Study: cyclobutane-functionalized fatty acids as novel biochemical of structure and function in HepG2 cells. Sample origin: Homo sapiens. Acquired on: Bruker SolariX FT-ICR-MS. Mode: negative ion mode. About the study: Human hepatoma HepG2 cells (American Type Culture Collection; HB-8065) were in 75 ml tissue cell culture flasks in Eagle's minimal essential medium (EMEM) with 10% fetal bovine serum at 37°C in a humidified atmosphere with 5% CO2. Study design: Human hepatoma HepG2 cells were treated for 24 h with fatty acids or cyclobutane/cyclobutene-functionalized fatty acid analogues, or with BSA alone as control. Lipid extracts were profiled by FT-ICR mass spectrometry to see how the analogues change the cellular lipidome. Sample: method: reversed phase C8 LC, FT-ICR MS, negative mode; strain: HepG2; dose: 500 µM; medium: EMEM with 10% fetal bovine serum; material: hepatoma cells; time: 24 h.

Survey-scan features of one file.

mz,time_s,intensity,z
650.770,1725,6.5e4,-
948.766,1726,1.3e5,-
1333.988,1726,1.1e5,-
806.571,1727,1.3e5,-
828.555,1727,1.2e5,-
720.529,1728,1.0e5,-
758.552,1729,1.0e5,-
877.681,1730,8.8e4,-
751.514,1731,1.3e5,-
1298.016,1731,9.5e4,-
778.530,1736,1.3e5,-
955.768,1737,1.1e5,-
805.560,1748,9.1e4,-
459.196,1748,6.6e4,-
1031.851,1754,1.4e5,-
904.698,1754,1.1e5,-
957.783,1755,1.2e5,1
831.572,1757,8.7e4,-
948.756,1757,8.4e4,-
830.570,1762,1.2e5,-
1254.998,1763,1.2e5,-
459.196,1763,8.1e4,-
671.067,1763,1.3e5,-
744.537,1766,8.6e4,-
826.538,1768,1.2e5,-
904.700,1768,7.5e4,-
829.557,1772,1.1e5,-
1283.027,1772,1.0e5,-
976.580,1773,1.3e5,-
1253.996,1774,1.4e5,-
258.858,1775,6.3e4,-
1254.995,1777,1.3e5,-
826.538,1784,1.3e5,-
459.196,1791,1.1e5,-
776.544,1794,9.8e4,-
720.528,1795,7.7e4,-
829.557,1798,7.6e4,-
830.569,1804,1.5e5,-
981.098,1811,1.2e5,-
827.081,1812,1.2e5,-
459.196,1812,1.0e5,-
852.553,1813,8.5e4,-
671.067,1817,1.3e5,-
819.529,1821,6.9e4,-
1161.683,1829,7.6e4,-
776.544,1831,1.0e5,-
258.858,1836,7.0e4,-
719.526,1838,1.2e5,-
798.581,1845,1.3e5,-
829.556,1845,1.1e5,-
671.067,1848,1.3e5,-
806.572,1849,1.4e5,-
459.196,1852,9.7e4,-
830.569,1852,8.9e4,-
671.067,1854,1.3e5,-
844.508,1855,8.0e4,-
258.858,1855,7.8e4,-
764.537,1858,7.8e4,-
829.557,1859,1.2e5,-
826.537,1859,1.2e5,-
819.528,1860,1.0e5,-
827.544,1862,7.4e4,-
794.518,1866,9.5e4,-
459.196,1872,1.2e5,-
776.544,1872,1.0e5,-
258.858,1873,8.6e4,-
829.557,1876,1.2e5,-
826.538,1877,9.2e4,-
719.526,1877,7.9e4,-
844.508,1879,1.1e5,-
719.527,1886,9.5e4,-
806.571,1896,1.4e5,-
776.544,1910,1.1e5,-
459.196,1913,9.5e4,-
827.082,1915,1.4e5,-
805.559,1920,1.0e5,-
806.572,1927,1.3e5,-
459.196,1928,8.7e4,-
776.544,1931,1.2e5,-
826.538,1933,8.7e4,-
829.557,1937,1.1e5,-
807.574,1938,9.3e4,-
767.501,1940,8.2e4,-
794.519,1941,1.1e5,-
776.544,1951,1.1e5,-
829.557,1952,1.4e5,-
844.508,1954,1.2e5,-
718.523,1962,1.0e5,-
830.572,1964,9.8e4,-
459.196,1970,1.1e5,-
844.509,1974,9.8e4,-
830.570,1975,1.3e5,-
819.529,1975,1.1e5,1
805.559,1976,1.1e5,-
830.570,1983,8.9e4,-
981.097,1985,1.1e5,-
764.537,1986,9.8e4,-
794.518,1991,9.9e4,-
459.196,1997,8.6e4,-
831.574,2000,8.3e4,-
